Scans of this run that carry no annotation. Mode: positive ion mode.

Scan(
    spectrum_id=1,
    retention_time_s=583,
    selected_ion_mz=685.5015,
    peak_list=[(101.0702, 64), (377.2261, 17), (399.2122, 50), (401.1503, 22), (401.2293, 999), (402.2335, 225), (403.2437, 102), (404.2442, 46), (681.5518, 28), (682.4971, 26), (682.5476, 58), (683.4868, 121), (683.5418, 308), (685.4998, 795)]
)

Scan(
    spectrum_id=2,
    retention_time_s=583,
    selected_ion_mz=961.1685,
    peak_list=[(389.2453, 12), (505.3324, 11), (547.4257, 11), (930.6225, 14), (937.6569, 11), (956.7206, 13), (957.5963, 10), (957.6933, 61), (958.1893, 31), (958.6837, 63), (959.1928, 25), (959.5720, 30), (959.6666, 122), (961.1683, 999)]
)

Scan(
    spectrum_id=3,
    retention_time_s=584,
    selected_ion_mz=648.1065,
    peak_list=[(101.0728, 25), (244.1712, 27), (337.1076, 36), (361.2329, 132), (362.2357, 28), (608.4167, 116), (609.4282, 42), (644.4848, 46), (645.4070, 26), (645.4740, 192), (645.5067, 224), (646.4726, 93), (646.5104, 72), (648.1078, 999)]
)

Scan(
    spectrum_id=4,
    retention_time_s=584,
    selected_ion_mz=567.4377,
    peak_list=[(211.1322, 25), (252.2339, 20), (283.1661, 273), (284.1685, 94), (326.2675, 52), (488.1960, 21), (499.3836, 25), (523.3885, 20), (564.4271, 25), (564.4733, 60), (565.4782, 172), (565.7189, 21), (565.8964, 22), (567.4387, 999)]
)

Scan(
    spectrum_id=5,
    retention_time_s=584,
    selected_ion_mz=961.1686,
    peak_list=[(123.0439, 13), (255.2258, 10), (563.3799, 13), (956.7299, 13), (957.1810, 10), (957.3126, 12), (957.6929, 51), (957.7666, 13), (958.1826, 39), (958.3194, 12), (958.6913, 79), (959.1846, 41), (959.6449, 124), (961.1671, 999)]
)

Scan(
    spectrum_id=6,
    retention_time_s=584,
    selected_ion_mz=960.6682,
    peak_list=[(255.2351, 11), (545.3630, 11), (621.4202, 10), (679.4536, 10), (911.6329, 12), (955.7222, 15), (956.6812, 22), (956.7449, 18), (957.6890, 75), (957.9903, 14), (958.1695, 26), (958.2126, 20), (958.6925, 68), (960.6667, 999)]
)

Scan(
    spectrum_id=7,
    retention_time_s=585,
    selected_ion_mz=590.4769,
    peak_list=[(275.1607, 84), (276.1645, 23), (277.1742, 22), (283.1273, 27), (303.1967, 25), (348.2528, 56), (572.5041, 23), (587.4571, 199), (587.5507, 70), (588.3792, 44), (588.4387, 105), (588.5516, 29), (588.8934, 54), (590.4767, 999)]
)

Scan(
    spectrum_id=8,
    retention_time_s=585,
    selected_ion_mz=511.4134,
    peak_list=[(101.0736, 38), (227.1388, 67), (269.2525, 35), (280.0964, 34), (490.4461, 186), (491.4597, 51), (508.3886, 45), (508.4593, 107), (508.5831, 93), (509.3044, 45), (509.4046, 33), (509.4558, 214), (509.5935, 53), (511.4151, 999)]
)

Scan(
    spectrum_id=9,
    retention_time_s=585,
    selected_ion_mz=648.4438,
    peak_list=[(101.0724, 13), (267.1801, 12), (333.2099, 13), (337.1069, 37), (361.2330, 45), (362.2401, 13), (467.3144, 10), (608.4234, 24), (628.7556, 9), (645.3574, 10), (645.5031, 140), (646.5086, 69), (646.9304, 11), (648.4442, 999)]
)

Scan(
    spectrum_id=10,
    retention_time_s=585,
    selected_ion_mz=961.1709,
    peak_list=[(87.0449, 13), (117.0898, 10), (255.2350, 15), (679.4555, 11), (737.5103, 9), (931.6286, 10), (936.6434, 15), (957.6811, 53), (958.1740, 15), (958.3463, 12), (958.7070, 34), (959.1763, 10), (959.6501, 145), (961.1708, 999)]
)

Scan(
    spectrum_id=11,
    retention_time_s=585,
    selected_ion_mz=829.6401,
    peak_list=[(226.9512, 32), (333.1738, 24), (337.1113, 28), (419.2518, 18), (517.2797, 29), (525.3497, 24), (529.3727, 23), (545.3431, 26), (569.3520, 25), (825.5619, 73), (825.6074, 81), (826.6114, 68), (827.5895, 226), (829.6374, 999)]
)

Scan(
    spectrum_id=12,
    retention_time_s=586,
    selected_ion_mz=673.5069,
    peak_list=[(333.1702, 61), (385.2325, 91), (389.2311, 114), (602.5104, 92), (603.5127, 68), (648.1143, 128), (648.4497, 73), (648.7823, 103), (649.1056, 55), (669.9343, 60), (670.4599, 50), (670.5159, 163), (671.5024, 201), (673.5043, 999)]
)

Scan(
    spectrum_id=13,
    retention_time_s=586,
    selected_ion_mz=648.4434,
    peak_list=[(117.0918, 9), (157.1241, 11), (175.1334, 11), (215.1460, 10), (305.8723, 13), (318.1752, 11), (333.2076, 21), (337.1031, 23), (360.2213, 9), (361.2316, 18), (645.4979, 100), (646.5096, 60), (646.9315, 21), (648.4427, 999)]
)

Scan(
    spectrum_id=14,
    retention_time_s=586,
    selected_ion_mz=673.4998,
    peak_list=[(333.1694, 77), (389.2299, 142), (417.2646, 48), (419.2551, 48), (602.5161, 88), (603.5108, 46), (648.1058, 63), (648.4420, 82), (669.5076, 41), (670.4434, 54), (670.5154, 98), (671.4852, 167), (671.5162, 165), (673.5023, 999)]
)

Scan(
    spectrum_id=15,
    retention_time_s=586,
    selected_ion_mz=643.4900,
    peak_list=[(117.0888, 80), (247.8305, 108), (315.1561, 81), (317.1717, 444), (318.1784, 90), (333.2027, 91), (359.2186, 584), (360.2226, 106), (361.2334, 152), (640.4026, 130), (640.5214, 327), (641.4726, 325), (641.5269, 182), (643.4875, 999)]
)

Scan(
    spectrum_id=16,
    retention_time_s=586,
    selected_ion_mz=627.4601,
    peak_list=[(315.1615, 29), (317.1711, 75), (319.1874, 144), (345.2016, 41), (347.2275, 28), (471.3828, 289), (472.3889, 82), (473.3848, 32), (513.3894, 91), (624.4743, 49), (624.5212, 71), (624.6332, 26), (625.5031, 999), (627.4609, 539)]
)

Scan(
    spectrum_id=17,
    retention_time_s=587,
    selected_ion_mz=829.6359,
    peak_list=[(101.0948, 16), (150.1303, 27), (255.2298, 16), (438.2898, 27), (445.3491, 17), (517.2793, 31), (543.3147, 19), (569.3597, 20), (825.5793, 59), (825.6685, 37), (826.5954, 68), (826.6478, 46), (827.5806, 151), (829.6341, 999)]
)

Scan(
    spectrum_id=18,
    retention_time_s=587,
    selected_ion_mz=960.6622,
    peak_list=[(87.0436, 8), (329.1961, 6), (737.5005, 8), (853.5783, 6), (936.6365, 20), (937.1450, 11), (937.6350, 11), (956.6679, 23), (957.1580, 14), (957.6702, 47), (958.1763, 34), (958.6754, 54), (959.0138, 7), (960.6601, 999)]
)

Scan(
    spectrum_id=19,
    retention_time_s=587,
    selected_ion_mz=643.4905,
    peak_list=[(247.8288, 101), (267.1786, 82), (317.1720, 616), (318.1750, 202), (333.1968, 81), (359.2193, 270), (361.2362, 101), (380.2455, 78), (640.4111, 127), (640.4604, 78), (640.5208, 445), (641.4682, 198), (641.5151, 183), (643.4873, 999)]
)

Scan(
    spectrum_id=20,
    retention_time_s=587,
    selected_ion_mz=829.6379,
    peak_list=[(175.1337, 22), (255.2337, 29), (267.1266, 25), (313.2014, 16), (438.2899, 17), (545.3392, 28), (569.3449, 22), (825.5480, 21), (825.5909, 28), (825.6404, 37), (826.5822, 48), (826.6341, 61), (827.5945, 122), (829.6324, 999)]
)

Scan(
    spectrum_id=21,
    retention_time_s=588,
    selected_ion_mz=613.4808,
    peak_list=[(301.1777, 678), (302.1749, 110), (329.2098, 130), (333.2033, 437), (334.2129, 49), (370.2300, 56), (557.4185, 39), (610.4467, 79), (610.5092, 164), (611.3984, 107), (611.4667, 175), (611.5050, 173), (611.8953, 52), (613.4779, 999)]
)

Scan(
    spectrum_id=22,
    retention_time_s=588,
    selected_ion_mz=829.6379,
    peak_list=[(117.0903, 21), (150.1261, 23), (255.2307, 23), (399.3070, 16), (419.2625, 17), (485.2811, 17), (518.2854, 16), (825.5800, 53), (825.6293, 34), (825.6744, 23), (826.5955, 76), (827.5011, 26), (827.5998, 136), (829.6349, 999)]
)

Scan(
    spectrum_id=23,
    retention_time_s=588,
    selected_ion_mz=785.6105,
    peak_list=[(255.2262, 18), (345.2104, 21), (485.2867, 18), (501.2774, 76), (503.2926, 22), (741.4587, 18), (781.5852, 31), (781.6402, 22), (782.5978, 48), (782.8488, 37), (783.1913, 21), (783.5421, 184), (783.8701, 65), (785.6092, 999)]
)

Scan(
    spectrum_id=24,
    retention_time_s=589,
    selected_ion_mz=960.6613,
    peak_list=[(150.1307, 10), (908.1133, 10), (913.6782, 8), (914.1472, 7), (936.6389, 25), (937.1433, 22), (937.6334, 13), (956.6589, 20), (956.6989, 13), (957.1616, 21), (957.6833, 39), (958.1919, 16), (958.6852, 38), (960.6653, 999)]
)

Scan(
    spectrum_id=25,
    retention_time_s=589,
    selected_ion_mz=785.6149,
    peak_list=[(369.2206, 17), (485.2870, 17), (499.2658, 30), (501.2830, 55), (627.4583, 17), (673.4789, 26), (781.5634, 32), (781.6125, 32), (782.5984, 45), (782.6656, 20), (783.4620, 17), (783.5557, 107), (783.8619, 47), (785.6122, 999)]
)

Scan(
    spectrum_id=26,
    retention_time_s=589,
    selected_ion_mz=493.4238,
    peak_list=[(82.0659, 45), (112.0914, 42), (232.2084, 51), (251.2432, 44), (273.2400, 37), (416.3464, 45), (478.5155, 40), (490.4171, 55), (490.4568, 50), (491.2530, 60), (491.2983, 62), (491.3454, 68), (491.4175, 54), (493.4254, 999)]
)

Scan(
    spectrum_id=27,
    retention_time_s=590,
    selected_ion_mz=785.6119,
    peak_list=[(499.2601, 31), (501.2795, 29), (502.2809, 30), (557.3997, 21), (673.4724, 53), (674.5002, 22), (742.4737, 36), (781.5228, 24), (781.6102, 34), (782.6011, 59), (783.5382, 64), (783.6020, 64), (783.6447, 36), (785.6134, 999)]
)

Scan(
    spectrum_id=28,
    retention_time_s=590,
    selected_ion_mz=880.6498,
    peak_list=[(164.8877, 26), (319.2272, 39), (415.2389, 24), (496.8204, 25), (570.3418, 26), (599.3676, 23), (794.5161, 23), (876.5657, 34), (876.6713, 111), (877.5902, 23), (877.7034, 52), (878.6314, 73), (878.6818, 35), (880.6514, 999)]
)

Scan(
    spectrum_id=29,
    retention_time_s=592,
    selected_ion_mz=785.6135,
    peak_list=[(501.2811, 112), (502.2900, 32), (673.4799, 24), (781.5641, 45), (781.6040, 26), (782.5378, 15), (782.6188, 51), (782.8618, 17), (783.2047, 17), (783.5463, 103), (783.5929, 102), (783.8297, 15), (783.8774, 18), (785.6127, 999)]
)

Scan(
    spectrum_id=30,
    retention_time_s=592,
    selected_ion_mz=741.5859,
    peak_list=[(347.1863, 25), (401.2308, 18), (417.2259, 21), (461.3048, 19), (483.3111, 17), (606.5494, 28), (607.5469, 21), (674.4979, 15), (699.4964, 29), (700.5025, 15), (737.6025, 18), (738.5703, 67), (739.5710, 118), (741.5858, 999)]
)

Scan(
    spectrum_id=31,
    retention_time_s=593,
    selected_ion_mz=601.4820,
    peak_list=[(205.1349, 26), (261.1459, 558), (262.1518, 110), (287.1648, 26), (289.1758, 50), (343.2163, 36), (380.2769, 23), (446.3620, 30), (541.4287, 47), (598.4435, 60), (598.5173, 40), (599.4627, 207), (599.5745, 27), (601.4792, 999)]
)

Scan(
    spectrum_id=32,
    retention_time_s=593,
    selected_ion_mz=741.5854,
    peak_list=[(418.2337, 17), (431.2407, 10), (459.2691, 12), (487.3133, 13), (606.5443, 31), (607.5548, 17), (699.4941, 28), (700.4968, 14), (737.5827, 15), (738.1669, 11), (738.5740, 53), (738.7713, 12), (739.5632, 113), (741.5862, 999)]
)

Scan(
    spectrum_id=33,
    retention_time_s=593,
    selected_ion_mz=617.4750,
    peak_list=[(275.1270, 45), (303.1932, 33), (305.1720, 153), (306.1756, 52), (331.1861, 29), (333.2042, 719), (334.2074, 157), (560.4976, 26), (573.3633, 25), (614.4686, 56), (615.4714, 197), (615.5906, 24), (615.9407, 26), (617.4736, 999)]
)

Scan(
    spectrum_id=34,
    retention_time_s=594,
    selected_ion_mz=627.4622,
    peak_list=[(315.1576, 541), (316.1339, 23), (316.1622, 84), (317.1724, 85), (343.2241, 27), (344.2267, 19), (345.2010, 22), (560.5046, 290), (561.5045, 87), (562.5098, 18), (624.5099, 46), (625.4811, 56), (625.5287, 41), (627.4606, 999)]
)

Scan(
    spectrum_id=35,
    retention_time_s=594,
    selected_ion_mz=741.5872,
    peak_list=[(399.2128, 15), (401.2275, 17), (417.2311, 17), (429.2627, 14), (459.2680, 17), (607.5562, 18), (699.4913, 45), (700.5042, 18), (737.5363, 18), (737.5860, 15), (738.5909, 33), (738.7797, 14), (739.5655, 102), (741.5869, 999)]
)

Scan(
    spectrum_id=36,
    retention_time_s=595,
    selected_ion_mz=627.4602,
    peak_list=[(315.1567, 390), (316.1625, 55), (317.1754, 55), (343.1863, 17), (343.2246, 16), (345.2124, 17), (345.2394, 17), (473.3987, 18), (560.5046, 95), (561.5028, 46), (624.5109, 37), (624.6239, 15), (625.4850, 74), (627.4615, 999)]
)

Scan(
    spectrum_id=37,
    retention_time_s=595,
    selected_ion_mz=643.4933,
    peak_list=[(301.1409, 42), (317.1734, 935), (318.1751, 119), (319.1777, 38), (333.2023, 42), (357.2063, 45), (358.2112, 26), (359.2229, 43), (361.2401, 30), (640.4117, 47), (640.5231, 131), (640.9070, 36), (641.4772, 243), (643.4912, 999)]
)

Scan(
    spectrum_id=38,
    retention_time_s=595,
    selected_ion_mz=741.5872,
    peak_list=[(399.2402, 11), (401.2310, 17), (417.2268, 24), (429.2582, 21), (606.5403, 16), (676.5021, 11), (699.4910, 52), (737.5112, 11), (737.5665, 17), (738.5491, 35), (738.6115, 14), (739.5611, 94), (740.0141, 18), (741.5856, 999)]
)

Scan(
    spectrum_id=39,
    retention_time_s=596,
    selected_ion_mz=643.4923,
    peak_list=[(301.1371, 45), (302.1427, 38), (317.1719, 800), (318.1760, 182), (357.2046, 61), (359.2161, 35), (361.2369, 40), (389.1769, 48), (485.3989, 33), (640.4119, 128), (640.5150, 111), (640.9202, 74), (641.4755, 419), (643.4882, 999)]
)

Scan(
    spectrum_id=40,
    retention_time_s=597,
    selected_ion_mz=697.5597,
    peak_list=[(101.0739, 13), (383.2145, 15), (401.2296, 120), (402.2314, 38), (403.2432, 12), (415.2834, 19), (627.4346, 11), (629.4540, 16), (631.4648, 11), (694.5295, 18), (694.5682, 23), (695.5505, 66), (695.9943, 16), (697.5612, 999)]
)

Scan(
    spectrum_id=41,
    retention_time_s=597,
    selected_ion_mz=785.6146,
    peak_list=[(255.2284, 16), (501.2840, 61), (502.2858, 17), (503.2860, 11), (631.4972, 12), (781.5215, 11), (781.5954, 29), (782.5757, 37), (782.6115, 37), (782.8597, 21), (783.1817, 15), (783.5885, 154), (783.8800, 45), (785.6144, 999)]
)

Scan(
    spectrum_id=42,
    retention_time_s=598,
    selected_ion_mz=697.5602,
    peak_list=[(303.1412, 13), (383.2229, 22), (387.2139, 20), (401.2296, 80), (402.2349, 27), (415.2895, 14), (417.2780, 11), (629.4455, 10), (693.5603, 11), (694.5198, 12), (694.5740, 16), (695.5267, 105), (695.9847, 18), (697.5579, 999)]
)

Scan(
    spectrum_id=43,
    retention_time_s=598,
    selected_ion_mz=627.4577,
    peak_list=[(149.1332, 25), (150.1311, 22), (315.1578, 428), (316.1570, 89), (317.1725, 94), (319.1872, 47), (345.2061, 42), (345.2409, 42), (349.2097, 28), (623.4934, 41), (624.5051, 142), (625.4538, 36), (625.5065, 88), (627.4614, 999)]
)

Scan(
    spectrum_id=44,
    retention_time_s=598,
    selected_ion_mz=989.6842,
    peak_list=[(673.5006, 14), (795.5401, 14), (965.6497, 17), (966.1567, 24), (967.1851, 13), (985.6653, 36), (985.7285, 29), (986.1853, 19), (986.7231, 59), (986.7941, 17), (987.1880, 26), (987.2336, 20), (987.7107, 102), (989.6853, 999)]
)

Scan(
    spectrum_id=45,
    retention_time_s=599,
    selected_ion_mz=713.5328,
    peak_list=[(319.1564, 13), (399.2059, 14), (400.2163, 29), (401.2291, 999), (402.2318, 189), (403.2328, 32), (429.2612, 24), (430.2667, 13), (431.2713, 23), (709.5552, 17), (710.5683, 32), (711.1421, 15), (711.5269, 88), (713.5323, 894)]
)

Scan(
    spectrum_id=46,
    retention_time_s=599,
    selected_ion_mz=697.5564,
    peak_list=[(255.2319, 9), (359.1866, 9), (383.2238, 19), (401.2276, 95), (402.2314, 23), (417.2530, 10), (627.4415, 9), (631.4760, 16), (693.5027, 9), (694.5513, 27), (695.5372, 89), (695.7299, 10), (695.9736, 11), (697.5585, 999)]
)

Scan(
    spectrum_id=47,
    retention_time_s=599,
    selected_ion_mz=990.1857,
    peak_list=[(965.6509, 19), (966.1590, 26), (966.6542, 22), (967.1552, 16), (985.6978, 18), (986.1823, 32), (986.6714, 18), (986.7248, 18), (987.2114, 29), (987.5902, 12), (987.7116, 57), (988.3080, 13), (988.6612, 437), (990.1844, 999)]
)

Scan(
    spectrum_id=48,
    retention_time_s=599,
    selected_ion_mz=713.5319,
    peak_list=[(399.2150, 35), (401.2298, 999), (402.2357, 174), (403.2385, 68), (429.2592, 34), (431.2777, 23), (668.4628, 19), (709.5675, 24), (710.5539, 29), (710.8068, 20), (711.1527, 21), (711.5160, 150), (711.5605, 113), (713.5317, 861)]
)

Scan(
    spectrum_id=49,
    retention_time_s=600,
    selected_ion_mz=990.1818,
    peak_list=[(87.0434, 27), (965.6562, 50), (966.1697, 41), (966.6611, 34), (985.6928, 23), (986.1832, 29), (986.6638, 28), (987.2048, 29), (987.7130, 79), (988.2094, 19), (988.4910, 12), (988.5286, 13), (988.6626, 472), (990.1880, 999)]
)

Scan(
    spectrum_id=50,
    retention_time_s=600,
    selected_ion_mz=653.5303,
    peak_list=[(317.1767, 38), (337.1034, 118), (338.1045, 50), (341.2102, 26), (343.1869, 26), (345.2035, 26), (369.2401, 36), (370.2422, 20), (586.5156, 21), (650.5362, 63), (651.4399, 46), (651.5198, 66), (651.9515, 54), (653.5312, 999)]
)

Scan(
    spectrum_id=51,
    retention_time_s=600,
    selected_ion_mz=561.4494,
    peak_list=[(123.0794, 19), (249.1467, 684), (250.1515, 81), (263.1632, 15), (477.3652, 17), (515.3184, 13), (546.5125, 20), (558.4001, 15), (558.4594, 22), (559.3773, 127), (559.4691, 38), (559.5219, 50), (559.8683, 19), (561.4498, 999)]
)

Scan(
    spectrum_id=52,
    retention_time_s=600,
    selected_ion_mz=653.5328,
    peak_list=[(315.1593, 35), (317.1736, 59), (337.1042, 106), (338.1111, 25), (369.2392, 44), (373.2281, 19), (586.5319, 17), (650.5157, 34), (651.4589, 40), (651.5170, 57), (651.5659, 21), (651.7013, 19), (651.9603, 23), (653.5338, 999)]
)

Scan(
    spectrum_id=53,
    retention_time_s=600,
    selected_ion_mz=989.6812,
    peak_list=[(936.6180, 10), (943.1530, 10), (965.5800, 10), (965.6507, 37), (966.1584, 41), (966.6533, 24), (967.1587, 24), (985.7050, 42), (986.1829, 22), (986.6747, 37), (987.2010, 31), (987.7135, 63), (988.0854, 9), (989.6849, 999)]
)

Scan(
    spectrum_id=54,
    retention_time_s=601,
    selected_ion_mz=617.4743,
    peak_list=[(90.9775, 18), (331.1853, 18), (331.2231, 106), (332.2313, 24), (333.2044, 999), (334.2066, 135), (335.2075, 29), (533.3890, 16), (568.3843, 18), (602.4937, 17), (614.4262, 17), (614.4684, 34), (615.4844, 162), (617.4754, 788)]
)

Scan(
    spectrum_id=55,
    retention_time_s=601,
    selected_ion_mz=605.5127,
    peak_list=[(85.0671, 29), (255.2323, 30), (291.1939, 43), (319.1855, 63), (319.2273, 86), (321.2339, 31), (353.2622, 36), (546.4534, 37), (602.4550, 86), (602.4830, 94), (603.4080, 220), (603.4946, 999), (603.7544, 58), (605.5092, 498)]
)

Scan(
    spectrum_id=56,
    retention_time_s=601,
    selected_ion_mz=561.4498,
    peak_list=[(217.1213, 16), (248.1725, 10), (249.1461, 484), (250.1487, 71), (495.1547, 10), (515.3293, 11), (516.3231, 12), (558.3990, 12), (558.4541, 16), (559.2911, 9), (559.3810, 108), (559.4684, 38), (559.5162, 48), (561.4490, 999)]
)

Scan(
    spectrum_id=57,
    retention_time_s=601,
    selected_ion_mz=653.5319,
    peak_list=[(315.1565, 15), (317.1709, 84), (318.1736, 14), (337.1044, 77), (338.1095, 23), (343.1830, 10), (586.5165, 11), (650.4875, 29), (650.5260, 31), (651.4543, 30), (651.5142, 73), (651.7023, 18), (651.9589, 40), (653.5338, 999)]
)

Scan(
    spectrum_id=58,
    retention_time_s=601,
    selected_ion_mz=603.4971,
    peak_list=[(191.0303, 55), (261.1655, 23), (291.1926, 33), (319.1833, 38), (319.2224, 78), (320.1877, 29), (321.2520, 27), (343.2338, 29), (374.2508, 22), (546.4605, 22), (574.1046, 24), (600.4793, 67), (601.4738, 242), (603.4977, 999)]
)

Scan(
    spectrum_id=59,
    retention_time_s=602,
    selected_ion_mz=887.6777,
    peak_list=[(226.9527, 58), (571.3840, 30), (627.4122, 28), (629.3958, 26), (631.4055, 28), (861.2567, 44), (883.5283, 24), (883.6344, 133), (884.6267, 123), (884.6957, 73), (884.9265, 28), (885.2635, 32), (885.6536, 291), (887.6794, 999)]
)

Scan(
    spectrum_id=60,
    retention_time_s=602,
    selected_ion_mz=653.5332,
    peak_list=[(200.1260, 9), (317.1721, 122), (337.1046, 32), (338.1117, 12), (343.1915, 10), (345.1959, 14), (369.2489, 9), (616.9342, 12), (650.4983, 35), (651.4472, 32), (651.5128, 58), (651.6960, 13), (651.9543, 22), (653.5305, 999)]
)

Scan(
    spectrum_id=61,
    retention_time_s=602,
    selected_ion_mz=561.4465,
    peak_list=[(133.0993, 18), (247.1620, 22), (249.1456, 749), (250.1479, 95), (251.1529, 35), (282.2798, 21), (377.2994, 18), (515.3362, 19), (516.3175, 19), (558.4034, 23), (558.4595, 46), (559.3792, 220), (559.5034, 64), (561.4497, 999)]
)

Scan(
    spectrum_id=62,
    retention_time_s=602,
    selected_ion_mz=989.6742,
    peak_list=[(87.0449, 19), (313.2021, 12), (679.4786, 10), (937.1352, 12), (965.6620, 39), (966.1545, 40), (966.6609, 30), (967.1598, 16), (985.7127, 35), (986.1826, 26), (986.6755, 46), (987.1933, 26), (987.7020, 60), (989.6796, 999)]
)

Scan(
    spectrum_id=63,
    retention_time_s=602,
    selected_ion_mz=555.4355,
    peak_list=[(113.0614, 38), (215.1079, 125), (243.1359, 158), (244.1375, 86), (551.4847, 54), (552.3968, 62), (552.4645, 381), (552.6356, 61), (553.2747, 57), (553.3671, 52), (553.4257, 125), (553.4809, 256), (553.8530, 64), (555.4377, 999)]
)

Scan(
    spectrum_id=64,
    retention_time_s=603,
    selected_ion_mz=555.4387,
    peak_list=[(188.0946, 13), (215.1030, 63), (233.1229, 13), (237.7618, 11), (243.1360, 52), (270.1574, 13), (289.2789, 12), (552.3632, 20), (552.4673, 202), (552.6364, 23), (553.3605, 35), (553.4228, 34), (553.4714, 94), (555.4374, 999)]
)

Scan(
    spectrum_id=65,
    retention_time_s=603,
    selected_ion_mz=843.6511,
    peak_list=[(503.3018, 30), (531.3284, 27), (777.5462, 43), (821.0658, 30), (839.6188, 114), (839.6762, 42), (839.9118, 37), (840.6335, 130), (841.2313, 33), (841.4562, 28), (841.5829, 421), (841.8425, 44), (841.9139, 280), (843.6494, 999)]
)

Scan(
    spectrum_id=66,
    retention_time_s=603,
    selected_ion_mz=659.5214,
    peak_list=[(317.1718, 793), (318.1747, 135), (321.2330, 37), (345.2037, 73), (359.2207, 30), (361.2339, 60), (373.2345, 28), (374.2314, 33), (375.2505, 28), (655.5439, 37), (656.5486, 62), (657.4171, 51), (657.5074, 999), (659.5171, 618)]
)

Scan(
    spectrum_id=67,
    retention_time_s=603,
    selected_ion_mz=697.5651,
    peak_list=[(289.1095, 10), (384.2173, 8), (387.2123, 13), (389.2243, 8), (399.2180, 9), (411.2540, 10), (415.2426, 14), (469.3413, 7), (631.4849, 9), (694.5570, 13), (694.6138, 9), (695.5369, 122), (695.9722, 9), (697.5585, 999)]
)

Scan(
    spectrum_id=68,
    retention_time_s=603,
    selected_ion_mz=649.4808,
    peak_list=[(239.1226, 94), (255.2348, 86), (307.1866, 160), (319.1820, 46), (337.1049, 72), (338.1093, 50), (646.3984, 66), (646.5079, 189), (646.9307, 68), (647.4380, 278), (647.4798, 316), (647.5196, 319), (647.7357, 48), (649.4855, 999)]
)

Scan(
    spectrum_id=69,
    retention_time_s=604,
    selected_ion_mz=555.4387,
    peak_list=[(97.0937, 7), (215.1033, 91), (229.1158, 6), (243.1357, 23), (382.3008, 9), (491.4100, 8), (552.3763, 17), (552.4673, 155), (552.6359, 31), (553.2732, 13), (553.3437, 53), (553.4776, 69), (553.8288, 9), (555.4376, 999)]
)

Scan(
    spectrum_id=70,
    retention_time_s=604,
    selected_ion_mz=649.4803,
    peak_list=[(239.1217, 93), (255.2304, 127), (295.1906, 51), (307.1904, 88), (308.1872, 47), (319.1878, 75), (337.1057, 170), (367.2338, 45), (616.4442, 44), (646.4903, 122), (646.9215, 38), (647.4335, 297), (647.4996, 318), (649.4818, 999)]
)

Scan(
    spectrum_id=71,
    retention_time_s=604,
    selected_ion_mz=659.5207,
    peak_list=[(215.1438, 31), (247.8306, 27), (317.1716, 720), (318.1764, 173), (345.2047, 59), (361.2339, 52), (373.2374, 56), (447.2932, 29), (655.5355, 49), (656.4964, 66), (656.5430, 69), (657.3817, 38), (657.5064, 999), (659.5207, 641)]
)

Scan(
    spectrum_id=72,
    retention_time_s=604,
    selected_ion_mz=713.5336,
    peak_list=[(399.2166, 51), (401.2293, 999), (402.2324, 245), (403.2358, 45), (429.2668, 38), (649.4819, 16), (669.4534, 16), (670.4481, 23), (709.5840, 16), (710.5021, 17), (710.5535, 16), (711.1617, 19), (711.5140, 145), (713.5339, 965)]
)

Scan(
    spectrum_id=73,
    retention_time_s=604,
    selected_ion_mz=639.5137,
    peak_list=[(158.1274, 23), (210.2500, 22), (327.1974, 62), (329.2063, 111), (330.2039, 28), (397.2909, 33), (447.3149, 22), (636.4675, 24), (636.5280, 102), (636.9326, 55), (637.1868, 110), (637.4598, 121), (637.5393, 152), (639.5133, 999)]
)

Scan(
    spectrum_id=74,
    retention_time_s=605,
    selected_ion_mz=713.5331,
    peak_list=[(399.2119, 20), (400.2202, 13), (401.2295, 823), (402.2321, 209), (403.2383, 21), (427.2435, 9), (429.2600, 16), (669.4444, 10), (670.4376, 9), (710.5337, 21), (710.5798, 25), (711.5143, 101), (711.5677, 57), (713.5327, 999)]
)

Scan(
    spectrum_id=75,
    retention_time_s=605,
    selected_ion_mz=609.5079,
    peak_list=[(164.9188, 21), (165.0905, 11), (239.0954, 14), (299.1628, 125), (300.1649, 28), (301.1719, 12), (327.2008, 11), (327.2357, 14), (329.2095, 19), (525.4374, 25), (606.4705, 44), (607.4811, 98), (607.9373, 27), (609.5060, 999)]
)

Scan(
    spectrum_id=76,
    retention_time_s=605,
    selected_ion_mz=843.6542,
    peak_list=[(150.1279, 24), (226.9468, 21), (556.3696, 18), (559.3543, 18), (775.6006, 20), (839.6339, 71), (839.6807, 54), (840.6152, 55), (840.6523, 56), (841.1604, 21), (841.4559, 18), (841.5871, 260), (841.9169, 287), (843.6548, 999)]
)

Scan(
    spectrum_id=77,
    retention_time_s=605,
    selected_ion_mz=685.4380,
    peak_list=[(385.2343, 68), (386.2412, 52), (401.2218, 44), (401.2601, 44), (403.2439, 115), (405.2558, 63), (616.5345, 50), (629.3792, 95), (667.4741, 83), (668.1208, 60), (681.5303, 67), (682.5485, 170), (683.5245, 334), (685.4362, 999)]
)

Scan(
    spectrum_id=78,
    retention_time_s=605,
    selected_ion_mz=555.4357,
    peak_list=[(215.1054, 54), (233.1136, 33), (243.1382, 64), (256.2431, 30), (292.2712, 31), (453.2552, 30), (536.5001, 35), (552.4695, 561), (552.6201, 33), (553.3441, 107), (553.4266, 40), (553.4742, 111), (553.8406, 52), (555.4373, 999)]
)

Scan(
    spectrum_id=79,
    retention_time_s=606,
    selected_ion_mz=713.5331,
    peak_list=[(399.2104, 16), (401.2301, 794), (402.2330, 185), (403.2372, 40), (427.2827, 10), (429.2591, 18), (645.5084, 9), (671.4163, 11), (687.1290, 12), (710.5422, 20), (710.5726, 26), (711.5271, 87), (711.5533, 83), (713.5333, 999)]
)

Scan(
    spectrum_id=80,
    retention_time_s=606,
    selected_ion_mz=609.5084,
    peak_list=[(299.1634, 45), (300.1649, 17), (327.2255, 17), (351.2339, 12), (355.0705, 35), (541.4628, 11), (589.4574, 15), (606.3934, 9), (606.5127, 54), (607.3743, 17), (607.4254, 40), (607.4875, 76), (607.9307, 49), (609.5076, 999)]
)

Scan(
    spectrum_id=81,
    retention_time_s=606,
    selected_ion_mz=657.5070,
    peak_list=[(117.0918, 23), (317.1721, 879), (318.1729, 117), (319.1710, 35), (345.2094, 73), (351.2261, 24), (373.2384, 35), (389.2419, 29), (401.2604, 22), (653.5349, 230), (654.5355, 999), (655.4344, 25), (655.5417, 328), (657.5047, 939)]
)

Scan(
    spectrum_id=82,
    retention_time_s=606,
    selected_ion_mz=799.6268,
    peak_list=[(150.1253, 40), (483.2776, 33), (485.2884, 145), (486.2863, 26), (513.3227, 48), (515.3208, 26), (518.3118, 26), (795.5652, 56), (795.6074, 72), (796.6205, 84), (797.4689, 32), (797.5896, 404), (798.0280, 25), (799.6275, 999)]
)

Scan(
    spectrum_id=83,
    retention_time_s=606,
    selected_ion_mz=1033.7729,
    peak_list=[(259.1703, 27), (274.2462, 28), (283.2599, 24), (343.2197, 46), (529.3159, 28), (962.1651, 25), (969.6586, 28), (1029.7168, 95), (1029.8134, 37), (1030.6989, 27), (1030.7773, 66), (1031.6761, 42), (1031.7262, 149), (1033.7736, 999)]
)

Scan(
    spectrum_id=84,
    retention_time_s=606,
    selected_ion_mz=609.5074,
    peak_list=[(235.1286, 9), (299.1644, 18), (327.2276, 14), (355.0717, 8), (541.4586, 11), (589.4617, 9), (605.5119, 7), (606.3958, 8), (606.4697, 40), (606.5081, 36), (607.3796, 14), (607.4755, 71), (607.9318, 28), (609.5048, 999)]
)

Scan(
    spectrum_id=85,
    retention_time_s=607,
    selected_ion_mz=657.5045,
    peak_list=[(315.1588, 32), (317.1719, 999), (318.1730, 155), (319.1810, 24), (373.2361, 31), (375.2508, 74), (376.2431, 22), (401.2687, 30), (617.4604, 28), (653.5323, 164), (654.5359, 848), (655.4125, 18), (655.5392, 256), (657.5056, 919)]
)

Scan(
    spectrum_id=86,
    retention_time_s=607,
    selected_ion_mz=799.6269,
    peak_list=[(136.1123, 32), (150.1294, 25), (345.2040, 26), (483.2650, 21), (485.2873, 77), (486.2904, 39), (487.2982, 35), (511.3031, 22), (513.3184, 66), (795.5707, 74), (795.6257, 53), (796.6129, 70), (797.5887, 222), (799.6254, 999)]
)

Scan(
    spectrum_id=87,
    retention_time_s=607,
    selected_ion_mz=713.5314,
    peak_list=[(371.2195, 26), (399.2165, 60), (401.2291, 892), (402.2307, 214), (403.2386, 46), (429.2549, 28), (431.2760, 33), (455.3148, 29), (687.8125, 25), (710.5276, 51), (710.5702, 36), (711.5278, 206), (711.5714, 187), (713.5333, 999)]
)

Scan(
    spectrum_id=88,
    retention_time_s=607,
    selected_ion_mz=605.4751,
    peak_list=[(239.1203, 50), (289.1787, 67), (319.1830, 86), (319.2249, 151), (474.3974, 57), (517.3843, 57), (518.3882, 59), (589.4638, 55), (602.4489, 117), (602.4798, 105), (603.4095, 428), (603.4901, 999), (603.7378, 59), (605.4710, 616)]
)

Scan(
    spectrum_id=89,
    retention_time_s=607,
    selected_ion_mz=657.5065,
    peak_list=[(315.1556, 51), (316.1680, 14), (317.1725, 670), (318.1768, 108), (343.2262, 15), (375.2538, 30), (401.2649, 49), (621.4189, 13), (653.5319, 93), (654.4384, 15), (654.5354, 438), (655.4988, 204), (655.5316, 245), (657.5063, 999)]
)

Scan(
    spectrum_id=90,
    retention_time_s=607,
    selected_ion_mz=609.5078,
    peak_list=[(207.1375, 9), (299.1591, 22), (300.1650, 9), (412.2536, 7), (513.8893, 7), (518.4547, 8), (525.4527, 10), (541.4759, 6), (590.5042, 7), (606.4890, 47), (607.4379, 34), (607.4800, 74), (607.9310, 14), (609.5062, 999)]
)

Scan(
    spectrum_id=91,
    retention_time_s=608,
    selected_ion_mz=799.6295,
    peak_list=[(258.1677, 22), (401.2039, 19), (483.2842, 22), (485.2842, 52), (487.2997, 21), (489.2959, 22), (513.3152, 30), (519.3166, 19), (795.5826, 122), (796.5776, 88), (796.6266, 81), (797.4568, 18), (797.5959, 262), (799.6272, 999)]
)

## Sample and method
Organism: Homo sapiens
Instrument: maXis
Preparation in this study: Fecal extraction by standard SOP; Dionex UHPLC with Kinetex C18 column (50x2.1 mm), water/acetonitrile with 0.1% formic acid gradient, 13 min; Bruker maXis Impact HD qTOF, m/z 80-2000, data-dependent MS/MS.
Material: feces
Project: Danone fermentation study
